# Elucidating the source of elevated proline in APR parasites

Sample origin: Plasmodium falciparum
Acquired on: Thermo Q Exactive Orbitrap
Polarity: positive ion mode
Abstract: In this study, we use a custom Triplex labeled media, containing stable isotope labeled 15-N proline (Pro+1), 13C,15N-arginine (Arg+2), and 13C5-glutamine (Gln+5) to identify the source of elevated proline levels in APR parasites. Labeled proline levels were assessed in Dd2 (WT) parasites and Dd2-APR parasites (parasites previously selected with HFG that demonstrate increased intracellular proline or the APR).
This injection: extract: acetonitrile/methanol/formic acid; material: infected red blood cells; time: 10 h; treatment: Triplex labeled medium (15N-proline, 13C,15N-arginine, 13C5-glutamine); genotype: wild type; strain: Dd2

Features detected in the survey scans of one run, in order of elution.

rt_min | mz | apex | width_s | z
0.38 | 142.992 | 1.7e5 | 1 | -
0.40 | 113.964 | 2.8e5 | 2 | -
0.40 | 225.070 | 2.7e5 | 8 | -
0.41 | 88.076 | 4.5e5 | 25 | -
0.41 | 114.092 | 1.9e5 | 4 | -
0.42 | 185.038 | 4.7e5 | 11 | 1
0.45 | 141.959 | 1.1e6 | 13 | -
0.45 | 144.982 | 9.9e5 | 18 | -
0.45 | 98.512 | 3.1e5 | 5 | -
0.46 | 146.981 | 4.5e5 | 20 | -
0.50 | 154.991 | 1.8e5 | 15 | -
0.52 | 98.512 | 3.5e5 | 11 | -
0.54 | 111.020 | 2.5e5 | 16 | -
0.55 | 172.957 | 6.0e5 | 18 | -
0.55 | 110.020 | 5.5e5 | 9 | -
0.55 | 123.092 | 3.3e5 | 12 | -
0.58 | 174.954 | 2.2e5 | 15 | -
0.66 | 123.092 | 3.5e5 | 5 | -
0.71 | 123.092 | 3.5e5 | 3 | -
0.73 | 123.092 | 3.8e5 | 1 | -
0.83 | 123.092 | 3.5e5 | 6 | -
0.86 | 123.092 | 3.6e5 | 2 | -
0.86 | 250.988 | 2.4e5 | 2 | -
0.90 | 123.092 | 3.7e5 | 2 | -
0.92 | 223.989 | 6.4e5 | 59 | -
0.99 | 123.092 | 3.5e5 | 4 | -
1.00 | 125.091 | 6.7e5 | 90 | -
1.01 | 208.882 | 2.1e5 | 7 | -
1.01 | 123.092 | 3.5e5 | 2 | -
1.05 | 421.026 | 7.7e5 | 9 | 1
1.05 | 443.008 | 2.5e5 | 8 | -
1.06 | 176.106 | 2.0e5 | 3 | -
1.07 | 367.337 | 2.9e5 | 7 | 1
1.07 | 369.352 | 1.1e6 | 7 | 1
1.09 | 357.060 | 1.8e5 | 7 | -
1.10 | 123.092 | 3.7e5 | 8 | 1
1.11 | 311.127 | 1.8e5 | 10 | -
1.11 | 158.154 | 2.1e5 | 62 | -
1.13 | 226.181 | 4.4e5 | 38 | 1
1.20 | 228.196 | 5.8e5 | 57 | -
1.26 | 123.092 | 3.6e5 | 9 | -
1.29 | 195.123 | 2.4e5 | 70 | -
1.31 | 385.179 | 3.4e5 | 6 | 1
1.32 | 239.149 | 2.6e5 | 76 | -
1.34 | 371.163 | 4.9e5 | 5 | 1
1.35 | 176.106 | 1.9e5 | 1 | -
1.36 | 357.148 | 3.3e5 | 4 | -
1.38 | 111.020 | 2.5e5 | 24 | -
1.44 | 549.489 | 2.1e5 | 4 | 1
1.44 | 551.505 | 1.7e5 | 4 | 1
1.47 | 277.217 | 2.4e5 | 5 | 1
1.49 | 261.222 | 4.5e5 | 14 | 1
1.49 | 684.204 | 2.8e5 | 3 | 1
1.49 | 641.592 | 1.1e6 | 4 | -
1.49 | 605.551 | 1.0e6 | 5 | -
1.49 | 515.414 | 1.0e6 | 4 | 1
1.49 | 687.577 | 1.0e6 | 4 | -
1.49 | 645.545 | 8.0e5 | 6 | 1
1.49 | 532.441 | 7.6e5 | 4 | 1
1.49 | 597.489 | 5.1e5 | 5 | 1
1.49 | 682.539 | 3.4e5 | 3 | -
1.49 | 669.546 | 3.4e5 | 5 | 1
1.49 | 533.530 | 2.7e5 | 4 | 1
1.49 | 774.282 | 2.6e5 | 3 | 1
1.49 | 648.558 | 2.6e5 | 4 | -
1.49 | 625.520 | 2.5e5 | 5 | -
1.49 | 505.499 | 2.0e5 | 3 | -
1.49 | 776.233 | 1.9e5 | 3 | 1
1.50 | 684.557 | 1.1e6 | 4 | 1
1.50 | 610.185 | 5.5e5 | 3 | 1
1.50 | 131.086 | 2.6e5 | 8 | -
1.50 | 269.227 | 2.5e5 | 4 | 1
1.50 | 626.573 | 4.6e5 | 3 | 1
1.50 | 287.237 | 4.1e5 | 6 | 1
1.50 | 387.290 | 2.5e5 | 5 | 1
1.50 | 623.563 | 2.0e5 | 4 | -
1.51 | 702.214 | 1.1e6 | 3 | 1
1.51 | 621.547 | 7.8e5 | 4 | 1
1.51 | 624.557 | 6.5e5 | 4 | 1
1.51 | 361.274 | 5.2e5 | 4 | 1
1.51 | 606.555 | 4.9e5 | 4 | -
1.51 | 656.526 | 4.9e5 | 4 | 1
1.51 | 70.951 | 4.8e5 | 4 | -
1.51 | 665.592 | 4.2e5 | 3 | 1
1.51 | 627.537 | 3.1e5 | 5 | -
1.51 | 589.520 | 3.0e5 | 5 | 1
1.51 | 70.503 | 2.9e5 | 4 | -
1.51 | 665.513 | 2.9e5 | 4 | 1
1.51 | 667.529 | 2.8e5 | 3 | 1
1.51 | 363.290 | 2.4e5 | 3 | -
1.51 | 642.595 | 2.4e5 | 3 | -
1.51 | 73.394 | 2.2e5 | 4 | -
1.51 | 265.253 | 2.2e5 | 3 | -
1.51 | 248.059 | 2.1e5 | 5 | -
1.51 | 71.062 | 2.1e5 | 4 | -
1.51 | 674.573 | 2.0e5 | 3 | 1
1.51 | 70.839 | 2.0e5 | 4 | -
1.51 | 608.526 | 1.3e6 | 4 | 1
1.51 | 641.514 | 9.0e5 | 4 | 1
1.51 | 620.532 | 8.4e5 | 7 | -
1.51 | 593.516 | 4.9e5 | 5 | -
1.51 | 70.727 | 4.7e5 | 3 | -
1.51 | 621.312 | 4.6e5 | 5 | 1
1.51 | 327.290 | 4.4e5 | 5 | 1
1.51 | 595.531 | 4.2e5 | 3 | -
1.51 | 299.062 | 3.4e5 | 7 | -
1.51 | 629.552 | 3.2e5 | 5 | 1
1.51 | 596.532 | 2.9e5 | 3 | -
1.51 | 680.481 | 2.7e5 | 3 | 1
1.51 | 429.090 | 2.6e5 | 6 | 1
1.51 | 217.159 | 2.6e5 | 8 | -
1.51 | 604.386 | 2.6e5 | 2 | -
1.51 | 356.070 | 2.3e5 | 5 | -
1.51 | 598.542 | 2.0e5 | 4 | -
1.51 | 203.180 | 1.7e5 | 5 | -
1.52 | 118.066 | 1.2e6 | 2 | -
1.52 | 628.196 | 1.2e6 | 3 | 1
1.52 | 606.511 | 2.5e5 | 4 | -
1.52 | 631.194 | 2.2e5 | 2 | 1
1.52 | 656.583 | 1.9e5 | 3 | 1
1.52 | 582.510 | 1.8e5 | 4 | 1
1.52 | 584.526 | 2.4e5 | 4 | 1
1.52 | 630.510 | 2.4e5 | 5 | -
1.52 | 72.702 | 1.0e6 | 2 | -
1.52 | 355.070 | 9.9e5 | 5 | -
1.52 | 573.489 | 9.4e5 | 5 | 1
1.52 | 591.500 | 6.6e5 | 6 | 1
1.52 | 628.553 | 2.5e5 | 5 | -
1.52 | 519.140 | 2.1e5 | 4 | -
1.52 | 359.259 | 1.9e5 | 4 | -
1.52 | 594.518 | 1.7e5 | 5 | -
1.53 | 547.473 | 5.8e5 | 6 | 1
1.53 | 657.506 | 2.2e5 | 8 | -
1.53 | 554.177 | 7.2e5 | 3 | 1
1.53 | 652.552 | 5.5e5 | 6 | -
1.53 | 561.489 | 4.7e5 | 6 | 1
1.53 | 626.538 | 2.3e5 | 4 | -
1.54 | 463.332 | 7.5e5 | 4 | 1
1.54 | 581.243 | 5.1e5 | 5 | 1
1.54 | 72.814 | 4.9e5 | 6 | -
1.54 | 637.730 | 2.2e5 | 4 | 1
1.54 | 72.702 | 1.3e6 | 5 | -
1.54 | 654.567 | 4.3e5 | 6 | 1
1.54 | 159.325 | 2.7e5 | 5 | -
1.54 | 682.365 | 2.6e5 | 4 | -
1.54 | 419.316 | 2.2e5 | 11 | -
1.54 | 519.442 | 1.8e5 | 6 | -
1.55 | 70.922 | 8.3e5 | 5 | -
1.55 | 634.651 | 3.3e5 | 4 | -
1.55 | 718.341 | 3.3e5 | 4 | 1
1.55 | 579.500 | 3.1e5 | 5 | -
1.55 | 636.877 | 1.9e5 | 3 | -
1.55 | 223.064 | 1.3e6 | 5 | -
1.55 | 445.121 | 8.3e5 | 5 | 1
1.55 | 70.809 | 8.1e5 | 6 | -
1.55 | 167.034 | 3.9e5 | 6 | -
1.55 | 463.132 | 2.5e5 | 3 | -
1.55 | 149.045 | 2.0e5 | 3 | -
1.56 | 421.286 | 7.2e5 | 4 | -
1.56 | 297.083 | 5.8e5 | 4 | -
1.56 | 344.295 | 5.1e5 | 4 | 1
1.56 | 72.701 | 4.0e5 | 8 | -
1.56 | 167.056 | 2.4e5 | 3 | -
1.56 | 190.072 | 1.8e5 | 3 | -
1.56 | 701.314 | 4.0e5 | 4 | 1
1.56 | 548.302 | 2.2e5 | 4 | 1
1.57 | 392.288 | 8.3e5 | 6 | -
1.57 | 172.116 | 5.3e5 | 7 | -
1.57 | 422.289 | 2.4e5 | 5 | -
1.58 | 670.563 | 5.3e5 | 4 | 1
1.58 | 72.725 | 3.3e5 | 7 | -
1.58 | 505.390 | 2.2e5 | 9 | -
1.58 | 503.412 | 2.1e5 | 10 | -
1.58 | 385.338 | 2.0e5 | 3 | -
1.58 | 403.234 | 1.9e5 | 5 | -
1.58 | 700.375 | 1.1e6 | 4 | 1
1.58 | 72.614 | 8.0e5 | 7 | -
1.58 | 70.612 | 3.3e5 | 7 | -
1.58 | 72.612 | 2.5e5 | 7 | -
1.58 | 75.056 | 1.9e5 | 4 | -
1.58 | 440.317 | 1.8e5 | 4 | -
1.59 | 279.160 | 8.1e5 | 7 | 1
1.60 | 379.238 | 1.9e5 | 5 | -
1.60 | 251.047 | 2.6e5 | 4 | -
1.60 | 309.279 | 1.7e5 | 7 | -
1.61 | 205.086 | 2.5e5 | 4 | -
1.61 | 171.138 | 1.9e5 | 10 | -
1.61 | 311.295 | 1.9e5 | 3 | -
1.61 | 183.175 | 1.8e5 | 7 | -
1.61 | 105.034 | 5.4e5 | 4 | -
1.61 | 343.155 | 5.2e5 | 3 | 1
1.61 | 199.170 | 2.3e5 | 12 | -
1.61 | 209.097 | 1.7e5 | 3 | -
1.62 | 349.274 | 2.7e5 | 6 | -
1.62 | 269.100 | 2.6e5 | 3 | -
1.62 | 305.248 | 2.0e5 | 9 | -
1.62 | 351.290 | 1.8e5 | 4 | -
1.62 | 365.223 | 3.3e5 | 5 | 1
1.63 | 269.248 | 3.3e5 | 3 | -
1.63 | 255.232 | 2.0e5 | 5 | -
1.63 | 149.060 | 1.1e6 | 3 | -
1.64 | 665.513 | 2.6e5 | 4 | -
1.64 | 507.368 | 2.5e5 | 4 | -
1.64 | 315.123 | 2.2e5 | 3 | -
1.64 | 253.217 | 2.0e5 | 11 | -
1.64 | 405.160 | 1.8e5 | 5 | -
1.64 | 327.254 | 1.7e5 | 10 | -
1.64 | 475.298 | 4.6e5 | 3 | 1
1.64 | 325.274 | 4.0e5 | 5 | -
1.64 | 502.412 | 3.2e5 | 7 | -
1.64 | 479.374 | 2.2e5 | 6 | -
1.64 | 441.322 | 2.1e5 | 3 | -
1.64 | 381.301 | 1.8e5 | 4 | -
1.65 | 281.248 | 1.1e6 | 6 | 1
1.65 | 572.381 | 4.0e5 | 5 | -
1.65 | 528.427 | 3.5e5 | 7 | 1
1.65 | 249.113 | 2.5e5 | 4 | -
1.65 | 259.206 | 2.5e5 | 6 | -
1.65 | 363.290 | 2.4e5 | 5 | -
1.65 | 481.390 | 2.3e5 | 5 | -
1.65 | 323.259 | 2.1e5 | 7 | -
1.65 | 425.327 | 1.8e5 | 6 | -
1.65 | 615.498 | 1.1e6 | 5 | 1
1.65 | 635.546 | 1.0e6 | 3 | -
1.65 | 645.545 | 6.2e5 | 5 | 1
1.65 | 624.557 | 5.4e5 | 3 | 1
1.65 | 664.588 | 3.7e5 | 4 | 1
1.65 | 386.210 | 3.6e5 | 4 | -
1.65 | 265.253 | 2.6e5 | 3 | -
1.65 | 623.563 | 2.4e5 | 3 | -
1.65 | 70.727 | 2.3e5 | 4 | -
1.65 | 633.507 | 2.0e5 | 10 | -
1.65 | 309.243 | 1.8e5 | 9 | -
1.65 | 551.504 | 1.8e5 | 2 | -
1.65 | 275.201 | 1.7e5 | 9 | -
1.66 | 605.552 | 1.0e6 | 3 | 1
1.66 | 608.526 | 9.7e5 | 4 | 1
1.66 | 144.982 | 9.4e5 | 4 | -
1.66 | 311.259 | 9.0e5 | 3 | -
1.66 | 245.227 | 7.3e5 | 4 | -
1.66 | 491.374 | 7.1e5 | 8 | 1
1.66 | 659.288 | 6.9e5 | 3 | 1
1.66 | 445.369 | 6.1e5 | 7 | 1
1.66 | 327.290 | 5.5e5 | 3 | -
1.66 | 584.526 | 5.3e5 | 3 | 1
1.66 | 146.981 | 4.1e5 | 4 | -
1.66 | 553.391 | 4.1e5 | 2 | -
1.66 | 333.124 | 3.5e5 | 4 | -
1.66 | 70.951 | 3.3e5 | 3 | -
1.66 | 259.243 | 2.8e5 | 4 | -
1.66 | 467.374 | 2.6e5 | 6 | -
1.66 | 544.422 | 2.5e5 | 6 | -
1.66 | 549.489 | 2.4e5 | 3 | -
1.66 | 179.180 | 2.3e5 | 3 | -
1.66 | 651.520 | 2.3e5 | 8 | -
1.66 | 591.535 | 2.2e5 | 3 | -
1.66 | 613.483 | 2.0e5 | 5 | -
1.66 | 558.365 | 2.0e5 | 5 | -
1.66 | 563.504 | 1.9e5 | 2 | -
1.66 | 323.176 | 1.8e5 | 2 | -
1.66 | 285.258 | 1.7e5 | 1 | -
1.66 | 461.364 | 1.7e5 | 4 | -
1.66 | 200.973 | 7.9e5 | 3 | -
1.66 | 147.117 | 7.6e5 | 3 | -
1.66 | 335.259 | 6.9e5 | 12 | 1
1.66 | 595.531 | 6.7e5 | 3 | 1
1.66 | 285.243 | 5.7e5 | 4 | -
1.66 | 299.259 | 5.7e5 | 5 | -
1.66 | 626.573 | 4.8e5 | 3 | 1
1.66 | 639.498 | 4.4e5 | 4 | 1
1.66 | 397.384 | 4.4e5 | 2 | -
1.66 | 163.148 | 4.0e5 | 3 | -
1.66 | 219.211 | 3.9e5 | 2 | -
1.66 | 642.516 | 3.7e5 | 4 | -
1.66 | 189.164 | 3.5e5 | 3 | -
1.66 | 705.331 | 3.1e5 | 3 | 1
1.66 | 111.117 | 3.0e5 | 7 | -
1.66 | 215.180 | 3.0e5 | 2 | -
1.66 | 519.406 | 2.9e5 | 5 | -
1.66 | 117.070 | 2.8e5 | 5 | -
1.66 | 381.352 | 2.7e5 | 2 | -
1.66 | 137.133 | 2.6e5 | 10 | -
1.66 | 247.242 | 2.4e5 | 4 | -
1.66 | 245.139 | 2.4e5 | 4 | -
1.66 | 493.390 | 2.3e5 | 7 | -
1.66 | 83.085 | 2.1e5 | 5 | -
1.66 | 573.383 | 2.0e5 | 2 | -
1.66 | 75.926 | 2.0e5 | 3 | -
1.66 | 355.249 | 1.9e5 | 8 | -
1.66 | 503.372 | 1.9e5 | 4 | -
1.66 | 273.258 | 1.9e5 | 2 | -
1.66 | 439.343 | 1.9e5 | 5 | -
1.66 | 315.196 | 1.8e5 | 5 | -
1.66 | 477.359 | 1.8e5 | 5 | -
1.67 | 161.133 | 9.6e5 | 2 | -
1.67 | 135.117 | 8.1e5 | 3 | -
1.67 | 621.547 | 7.7e5 | 3 | 1
1.67 | 243.211 | 7.6e5 | 2 | -
1.67 | 175.149 | 5.6e5 | 3 | -
1.67 | 149.133 | 5.5e5 | 4 | -
1.67 | 165.091 | 4.6e5 | 4 | -
1.67 | 182.962 | 4.3e5 | 4 | -
1.67 | 81.070 | 4.2e5 | 3 | -
1.67 | 676.315 | 4.0e5 | 3 | 1
1.67 | 257.227 | 4.0e5 | 3 | -
1.67 | 92.336 | 3.6e5 | 2 | -
1.67 | 509.385 | 3.5e5 | 5 | -
1.67 | 598.542 | 3.3e5 | 4 | -
1.67 | 549.378 | 3.1e5 | 3 | -
1.67 | 594.162 | 3.0e5 | 3 | -
1.67 | 217.196 | 3.0e5 | 3 | -
1.67 | 145.101 | 2.8e5 | 5 | -
1.67 | 165.164 | 2.8e5 | 3 | -
1.67 | 151.149 | 2.8e5 | 8 | -
1.67 | 205.196 | 2.6e5 | 3 | -
1.67 | 159.117 | 2.5e5 | 8 | -
1.67 | 303.232 | 2.5e5 | 5 | -
1.67 | 627.286 | 2.5e5 | 3 | -
1.67 | 229.196 | 2.4e5 | 2 | -
1.67 | 582.510 | 2.3e5 | 4 | -
1.67 | 403.313 | 2.2e5 | 2 | -
1.67 | 589.483 | 2.2e5 | 4 | -
1.67 | 616.178 | 2.2e5 | 2 | -
1.67 | 353.306 | 2.2e5 | 7 | -
1.67 | 395.317 | 2.1e5 | 6 | -
1.67 | 395.368 | 2.0e5 | 2 | -
1.67 | 187.149 | 2.0e5 | 4 | -
1.67 | 257.212 | 1.9e5 | 5 | -
1.67 | 321.243 | 1.8e5 | 9 | -
1.67 | 411.311 | 1.8e5 | 5 | -
1.67 | 203.180 | 4.7e5 | 4 | -
1.67 | 233.227 | 4.0e5 | 3 | -
1.67 | 277.217 | 3.4e5 | 9 | -
1.67 | 201.164 | 2.6e5 | 3 | -
1.67 | 365.306 | 2.6e5 | 7 | -
1.67 | 427.358 | 2.1e5 | 5 | -
1.67 | 296.231 | 1.9e5 | 7 | -
1.67 | 427.307 | 1.9e5 | 5 | -
1.67 | 287.274 | 1.8e5 | 2 | -
1.67 | 268.199 | 1.8e5 | 7 | -
1.67 | 399.194 | 1.7e5 | 4 | -
1.67 | 588.376 | 3.0e5 | 6 | -
1.67 | 225.185 | 2.0e5 | 10 | -
1.67 | 191.180 | 2.0e5 | 9 | -
1.67 | 97.101 | 2.0e5 | 4 | -
1.67 | 319.227 | 1.9e5 | 7 | -
1.67 | 661.157 | 1.7e5 | 2 | -
1.68 | 671.360 | 8.9e5 | 3 | 1
1.68 | 399.327 | 8.8e5 | 4 | 1
1.68 | 193.050 | 5.8e5 | 3 | -
1.68 | 418.177 | 5.0e5 | 5 | -
1.68 | 178.991 | 3.6e5 | 3 | -
1.68 | 227.201 | 2.8e5 | 5 | -
1.68 | 409.332 | 2.6e5 | 3 | -
1.68 | 365.321 | 2.5e5 | 4 | -
1.68 | 207.175 | 2.4e5 | 9 | -
1.68 | 760.188 | 2.3e5 | 1 | -
1.68 | 224.989 | 2.2e5 | 3 | -
1.68 | 604.370 | 2.0e5 | 4 | -
1.68 | 177.164 | 1.9e5 | 9 | -
1.68 | 312.262 | 1.8e5 | 4 | -
1.68 | 295.227 | 9.1e5 | 8 | -
1.68 | 113.060 | 6.6e5 | 7 | -
1.68 | 277.129 | 5.2e5 | 4 | -
1.68 | 203.092 | 4.7e5 | 5 | -
1.68 | 157.050 | 3.9e5 | 5 | -
1.68 | 251.128 | 2.6e5 | 3 | -
1.68 | 387.327 | 2.2e5 | 3 | -
1.68 | 219.196 | 2.2e5 | 4 | -
1.68 | 341.233 | 2.1e5 | 6 | -
1.68 | 620.365 | 1.9e5 | 3 | -
1.68 | 604.407 | 1.8e5 | 6 | -
1.69 | 417.337 | 4.4e5 | 3 | -
1.69 | 221.190 | 1.7e5 | 9 | -
1.69 | 313.238 | 4.3e5 | 8 | -
1.69 | 484.185 | 2.8e5 | 3 | -
1.70 | 267.196 | 8.7e5 | 7 | -
1.70 | 353.269 | 3.6e5 | 7 | -
1.70 | 255.196 | 3.4e5 | 6 | -
1.70 | 327.217 | 3.3e5 | 7 | -
1.70 | 304.176 | 2.9e5 | 7 | -
1.70 | 283.227 | 2.2e5 | 9 | -
1.70 | 317.212 | 1.9e5 | 5 | -
1.70 | 285.207 | 5.6e5 | 6 | -
1.70 | 676.662 | 2.6e5 | 2 | -
1.70 | 197.154 | 2.3e5 | 10 | -
1.70 | 70.067 | 2.2e5 | 3 | -
1.70 | 658.650 | 2.2e5 | 3 | -
1.70 | 299.222 | 2.1e5 | 7 | -
1.70 | 72.068 | 2.0e5 | 3 | -
1.70 | 657.638 | 1.8e5 | 3 | -
1.71 | 311.222 | 3.1e5 | 7 | -
1.71 | 297.207 | 2.5e5 | 7 | -
1.71 | 419.181 | 2.1e5 | 5 | -
1.71 | 453.168 | 1.8e5 | 4 | -
1.71 | 297.243 | 5.9e5 | 10 | 1
1.71 | 237.185 | 3.6e5 | 11 | -
1.71 | 265.217 | 1.7e5 | 9 | -
1.71 | 257.175 | 4.5e5 | 5 | -
1.71 | 674.646 | 4.5e5 | 4 | 1
